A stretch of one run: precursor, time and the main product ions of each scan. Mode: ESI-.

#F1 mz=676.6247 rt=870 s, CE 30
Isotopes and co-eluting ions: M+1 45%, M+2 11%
112.9842 [100]
68.9943 [32]
423.9003 [4]
102.8980 [3]
319.7846 [3]
306.8735 [3]
186.1317 [3]
137.1020 [3]
271.0660 [2]
72.8992 [2]

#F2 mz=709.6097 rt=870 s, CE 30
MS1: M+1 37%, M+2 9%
61.9869 [100]

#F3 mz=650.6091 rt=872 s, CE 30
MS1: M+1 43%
112.9843 [100]
68.9944 [31]
57.9743 [5]
113.9876 [5]
217.1680 [3]
598.6171 [3]
449.2922 [2]
408.6528 [2]
581.2131 [2]

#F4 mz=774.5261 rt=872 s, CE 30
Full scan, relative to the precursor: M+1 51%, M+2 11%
126.9037 [100]
126.9999 [2]
281.2489 [1]

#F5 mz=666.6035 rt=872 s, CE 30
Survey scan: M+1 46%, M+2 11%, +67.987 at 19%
364.3583 [100]
620.5935 [59]
263.2379 [28]
572.5727 [26]
392.3869 [26]
338.3417 [26]
237.2218 [22]
380.3519 [16]
61.9868 [16]
588.5694 [14]
83.0488 [12]
365.3626 [12]
474.0476 [12]
453.6658 [10]

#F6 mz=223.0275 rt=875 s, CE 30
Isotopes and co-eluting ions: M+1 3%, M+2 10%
223.0278 [100]
182.9868 [5]
202.9928 [3]
158.9861 [2]
154.9917 [2]
92.9941 [1]
116.9945 [1]
174.9992 [1]
152.9954 [1]
93.0003 [1]
77.9919 [1]
73.0648 [1]

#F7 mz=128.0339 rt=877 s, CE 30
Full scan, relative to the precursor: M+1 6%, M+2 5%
128.0340 [100]
82.0283 [3]
85.0282 [1]
84.0439 [1]

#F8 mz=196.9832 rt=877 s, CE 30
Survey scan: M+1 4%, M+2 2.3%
196.9834 [100]
130.9912 [35]
126.9037 [2]
131.9945 [1]
176.9960 [1]
114.0409 [1]
83.9009 [1]

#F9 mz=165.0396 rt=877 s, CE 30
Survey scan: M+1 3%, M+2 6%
149.0083 [100]
165.0397 [42]
150.0079 [9]
93.0000 [5]
74.9893 [2]
121.0283 [2]
91.0207 [2]

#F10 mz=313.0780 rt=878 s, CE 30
91.0206 [100]
92.9999 [8]
74.9893 [4]
292.9804 [3]
297.0463 [3]
92.0201 [1]
244.9834 [1]

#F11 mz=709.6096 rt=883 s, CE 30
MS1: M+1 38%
61.9869 [100]
83.0487 [2]
57.9743 [1]

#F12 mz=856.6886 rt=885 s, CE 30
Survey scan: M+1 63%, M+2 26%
89.0229 [100]
101.0230 [63]
648.6301 [47]
119.0336 [43]
71.0124 [42]
168.0419 [34]
113.0230 [31]
797.6564 [25]
392.3902 [20]
78.9575 [10]
367.3567 [9]
649.6353 [7]
85.0279 [6]
263.2375 [6]

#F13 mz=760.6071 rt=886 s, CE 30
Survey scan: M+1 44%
112.9842 [100]
68.9943 [30]

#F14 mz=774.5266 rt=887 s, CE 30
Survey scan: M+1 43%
126.9037 [100]
112.9843 [16]
68.9943 [6]

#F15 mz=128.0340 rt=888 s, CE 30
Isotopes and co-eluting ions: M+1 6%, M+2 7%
128.0340 [100]
82.0282 [2]
84.0439 [1]
85.0280 [1]

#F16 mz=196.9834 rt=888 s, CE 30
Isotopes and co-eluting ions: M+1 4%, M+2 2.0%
196.9834 [100]
130.9913 [33]
162.8377 [4]
126.9037 [2]
103.9751 [2]
160.8412 [2]
112.9840 [1]
131.9944 [1]
176.9956 [1]
61.9868 [1]

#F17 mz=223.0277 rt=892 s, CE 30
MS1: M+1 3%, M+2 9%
223.0277 [100]
182.9864 [6]
202.9927 [3]
116.9942 [3]
92.9942 [2]
158.9872 [2]
149.0081 [2]
154.9920 [1]
92.9997 [1]
130.9918 [1]
125.8980 [1]
74.9800 [1]
74.9890 [1]
61.0272 [1]

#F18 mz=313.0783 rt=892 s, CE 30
91.0206 [100]
92.9999 [10]
292.9811 [5]
74.9892 [4]
297.0469 [2]
252.9887 [2]
244.9830 [2]
92.9946 [2]
112.9844 [1]
272.9985 [1]
228.9887 [1]

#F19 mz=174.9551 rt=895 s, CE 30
146.9600 [100]
154.9913 [18]
118.9648 [9]
174.9552 [8]
130.8734 [5]
146.9850 [2]
91.0283 [2]
108.9892 [2]
133.9334 [2]

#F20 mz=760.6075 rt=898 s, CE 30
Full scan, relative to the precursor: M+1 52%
112.9843 [100]
68.9943 [30]
126.9037 [9]
461.3732 [1]

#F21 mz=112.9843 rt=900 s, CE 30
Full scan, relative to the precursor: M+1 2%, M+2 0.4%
68.9943 [100]
112.9842 [5]

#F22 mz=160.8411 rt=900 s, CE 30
160.8410 [100]
132.9800 [1]

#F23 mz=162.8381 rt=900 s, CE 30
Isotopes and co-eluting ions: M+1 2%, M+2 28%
162.8380 [100]
118.9912 [21]
142.9914 [5]
92.9944 [3]
68.9943 [1]
65.0130 [1]

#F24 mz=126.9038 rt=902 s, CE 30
126.9038 [100]
82.0285 [1]

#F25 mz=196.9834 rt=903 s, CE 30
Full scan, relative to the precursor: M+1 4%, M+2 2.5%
196.9834 [100]
130.9912 [39]
162.8379 [12]
160.8407 [5]
103.9750 [4]
112.9841 [3]
126.9038 [3]
61.9869 [2]
131.9947 [1]
68.9942 [1]
153.8984 [1]
186.1135 [1]
176.9962 [1]

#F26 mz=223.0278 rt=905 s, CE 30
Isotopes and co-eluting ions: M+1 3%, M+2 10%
223.0277 [100]
182.9862 [9]
202.9933 [6]
158.9861 [5]
92.9941 [4]
116.9944 [3]
78.0535 [1]
138.1209 [1]
154.9913 [1]
92.9995 [1]
116.9180 [1]
55.8985 [1]
55.0573 [1]

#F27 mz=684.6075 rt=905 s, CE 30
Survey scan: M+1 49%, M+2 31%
474.8510 [100]
183.2075 [98]
654.7604 [94]
192.9890 [89]
76.8709 [88]
84.0932 [88]
53.9013 [83]
131.8327 [78]
184.1513 [73]

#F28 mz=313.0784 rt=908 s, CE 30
91.0207 [100]
292.9812 [15]
92.9999 [8]
272.9790 [7]
244.9849 [5]
74.9894 [4]
216.9890 [3]
162.0593 [2]
152.1810 [2]

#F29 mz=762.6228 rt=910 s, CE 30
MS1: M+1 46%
112.9842 [100]
68.9943 [30]
126.9038 [2]
744.3636 [1]

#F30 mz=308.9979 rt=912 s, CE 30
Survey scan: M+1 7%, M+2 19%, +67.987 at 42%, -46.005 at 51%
204.9888 [100]
224.9949 [35]
288.9892 [10]
248.9774 [8]
242.9865 [6]
228.9894 [6]
278.2509 [6]
268.9821 [5]
240.9893 [5]
138.1550 [5]
245.0023 [5]
77.0933 [4]
76.9703 [4]
150.1837 [4]

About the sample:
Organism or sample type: Homo sapiens
MS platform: Thermo LTQ XL
Method: reversed phase C18 UPLC, LTQ XL
Material: lung tissue
Sample: chromatography: Reversed phase; ACQUITY UPLC BEH C18 (50 x 2.1mm,1.7um)
Project: Tissue Lipidomic Profiling for Detection of Non-Small Cell Lung Cancer
